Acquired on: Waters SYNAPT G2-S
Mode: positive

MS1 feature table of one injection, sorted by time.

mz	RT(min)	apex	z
660.3402	9.89	4.0e2	-
691.5040	9.89	3.7e2	-
703.5451	9.97	3.9e2	-
469.3250	9.97	3.6e2	-
174.0904	10.08	4.0e2	-
633.4648	10.08	3.4e2	-
201.1130	10.08	3.2e2	-
231.1219	10.16	3.8e2	-
155.1172	10.16	3.4e2	-
352.1021	10.16	2.7e2	-
180.0680	10.22	2.8e2	-
382.3158	10.30	3.2e2	-
204.1244	10.36	3.9e2	-
392.1047	10.36	3.1e2	-
628.7898	10.36	2.2e2	-
237.1694	10.44	3.2e2	-
533.2184	10.44	2.6e2	-
329.2077	10.44	2.6e2	-
327.2495	10.44	2.6e2	-
141.1385	10.50	3.8e2	-
833.6937	10.50	3.6e2	-
299.1834	10.50	3.1e2	-
126.1107	10.50	2.7e2	-
598.7911	10.56	3.1e2	-
204.1120	10.64	3.8e2	-
360.3604	10.64	3.6e2	-
430.9112	10.70	3.9e2	-
162.1275	10.70	3.8e2	-
165.0488	10.70	3.6e2	-
149.0589	10.70	2.5e2	-
201.1122	10.78	4.0e2	-
112.8959	10.78	3.9e2	-
116.0526	10.78	2.4e2	-
313.2129	10.91	4.0e2	-
327.2286	10.91	4.0e2	-
219.1240	10.91	4.0e2	-
429.1930	10.91	3.8e2	-
175.1234	10.91	3.2e2	-
283.2235	10.91	3.1e2	-
179.9901	10.91	3.0e2	-
259.0780	10.91	2.8e2	-
218.1411	10.91	2.6e2	-
173.1072	10.97	3.9e2	-
326.8821	10.97	3.6e2	-
421.3144	10.97	3.5e2	-
174.0820	10.97	3.4e2	-
484.2368	10.97	3.3e2	-
164.0814	10.97	3.2e2	-
200.1835	11.03	3.5e2	-
134.0967	11.03	3.2e2	-
202.1330	11.03	3.0e2	-
552.2902	11.11	4.0e2	-
705.4978	11.11	3.8e2	-
761.5653	11.11	3.5e2	-
775.5623	11.11	3.0e2	-
165.1380	11.17	3.2e2	-
141.1021	11.17	3.1e2	-
164.1436	11.17	2.5e2	-
327.0067	11.25	2.7e2	-
182.1896	11.31	3.8e2	-
410.8456	11.31	3.5e2	-
153.0676	11.39	4.0e2	-
801.6286	11.39	3.4e2	-
164.0817	11.45	3.5e2	-
841.6632	11.58	4.0e2	-
650.8110	11.58	3.2e2	-
150.0908	11.58	2.9e2	-
260.8969	11.58	2.5e2	-
368.8696	11.58	2.4e2	-
659.4903	11.64	3.7e2	-
537.3557	11.64	3.6e2	-
177.1022	11.64	3.4e2	-
342.8592	11.64	3.3e2	-
385.2911	11.64	3.0e2	-
164.1283	11.64	2.7e2	-
221.1742	11.64	2.5e2	-
209.1527	11.72	4.0e2	-
377.2124	11.72	3.0e2	-
152.0609	11.72	2.6e2	-
640.3388	11.72	2.5e2	-
747.5537	11.78	3.0e2	-
435.1666	11.78	2.6e2	-
163.0860	11.86	3.7e2	-
191.1166	11.86	3.7e2	-
401.1407	11.86	3.3e2	-
537.1630	11.86	3.2e2	-
421.2331	11.86	3.0e2	-
149.0710	11.86	3.0e2	-
226.2164	11.86	2.4e2	-
773.5921	11.86	2.1e2	-
291.0759	11.92	3.8e2	-
200.1833	11.92	3.5e2	-
178.1084	11.92	2.7e2	-
284.8227	11.98	3.0e2	-
179.1290	12.06	3.4e2	-
647.4806	12.06	2.7e2	-
226.1800	12.06	2.7e2	-
176.0814	12.06	2.6e2	-
584.7680	12.12	4.0e2	-
661.4971	12.12	3.6e2	-
395.2384	12.12	3.6e2	-
632.4709	12.20	3.8e2	-
167.0796	12.20	3.8e2	-
259.1537	12.25	3.5e2	-
329.2092	12.25	3.2e2	-
685.4999	12.33	3.8e2	-
339.2866	12.33	3.7e2	-
720.5315	12.39	3.4e2	-
773.6011	12.39	3.3e2	-
165.0484	12.39	2.4e2	-
834.2134	12.45	3.5e2	-
775.6163	12.45	2.6e2	-
606.4634	12.53	3.8e2	-
175.1221	12.53	3.7e2	-
127.0866	12.53	3.4e2	-
704.3670	12.53	3.3e2	-
100.0756	12.59	4.0e2	-
164.1060	12.59	3.8e2	-
255.1191	12.59	3.6e2	-
761.5967	12.59	2.6e2	-
637.2409	12.59	2.4e2	-
150.9768	12.59	2.4e2	-
123.1000	12.67	3.9e2	-
699.5125	12.67	3.5e2	-
355.1930	12.67	3.2e2	-
262.1115	12.67	3.1e2	-
428.3719	12.73	4.0e2	-
598.7920	12.73	3.6e2	-
279.1564	12.73	3.5e2	-
360.3641	12.73	3.4e2	-
353.0757	12.73	3.1e2	-
596.8172	12.81	3.6e2	-
173.1319	12.81	3.5e2	-
352.0986	12.81	2.8e2	-
271.1871	12.87	4.0e2	-
283.2240	12.87	3.8e2	-
249.0453	12.87	3.8e2	-
143.9583	12.87	3.5e2	-
300.7868	12.87	3.5e2	-
395.2380	12.87	2.9e2	-
208.1451	12.87	2.5e2	-
333.1499	12.92	3.7e2	-
842.6706	12.92	3.6e2	-
333.3327	12.92	3.1e2	-
140.1264	12.92	2.7e2	-
442.2942	13.00	3.2e2	-
165.0484	13.00	3.1e2	-
166.1331	13.00	2.7e2	-
221.1638	13.06	3.9e2	-
237.1720	13.14	3.6e2	-
458.2717	13.28	4.0e2	-
215.0882	13.34	4.0e2	-
177.1022	13.34	3.4e2	-
225.8881	13.82	2.8e2	-
171.0996	13.82	2.1e2	-
429.2411	13.96	3.0e2	-
145.9293	13.96	2.5e2	-
192.9210	14.02	3.1e2	-
156.9735	14.02	2.3e2	-
211.9291	14.02	2.3e2	-
159.9676	14.10	2.9e2	-
392.8141	14.10	2.7e2	-
118.0668	14.10	1.9e2	-
215.8663	14.10	1.3e2	-
140.9907	14.15	3.8e2	-
206.9441	14.15	3.8e2	-
196.8866	14.15	3.8e2	-
152.9222	14.15	3.7e2	-
239.9571	14.15	3.6e2	-
255.8541	14.15	2.7e2	-
201.9239	14.15	2.4e2	-
252.8959	14.15	2.4e2	-
375.8466	14.15	2.4e2	-
269.8734	14.15	2.0e2	-
339.8313	14.23	4.0e2	-
234.9411	14.23	3.7e2	-
251.8982	14.23	3.0e2	-
311.2549	14.23	2.6e2	-
257.9672	14.23	2.6e2	-
185.1147	14.23	2.1e2	-
165.9127	14.23	1.8e2	-
331.8418	14.23	1.7e2	-
375.8103	14.29	3.1e2	-
285.8818	14.29	2.8e2	-
189.9453	14.29	2.3e2	-
257.8573	14.29	2.2e2	-
445.8033	14.35	2.3e2	-
292.8574	14.35	2.2e2	-
199.9423	14.35	2.1e2	-
204.9494	14.35	1.6e2	-
116.9267	14.35	1.5e2	-
287.9221	14.43	3.1e2	-
197.8950	14.43	1.7e2	-
310.8684	14.43	1.5e2	-
323.8296	14.56	3.0e2	-
210.9409	14.56	2.8e2	-
333.8247	14.56	2.1e2	-
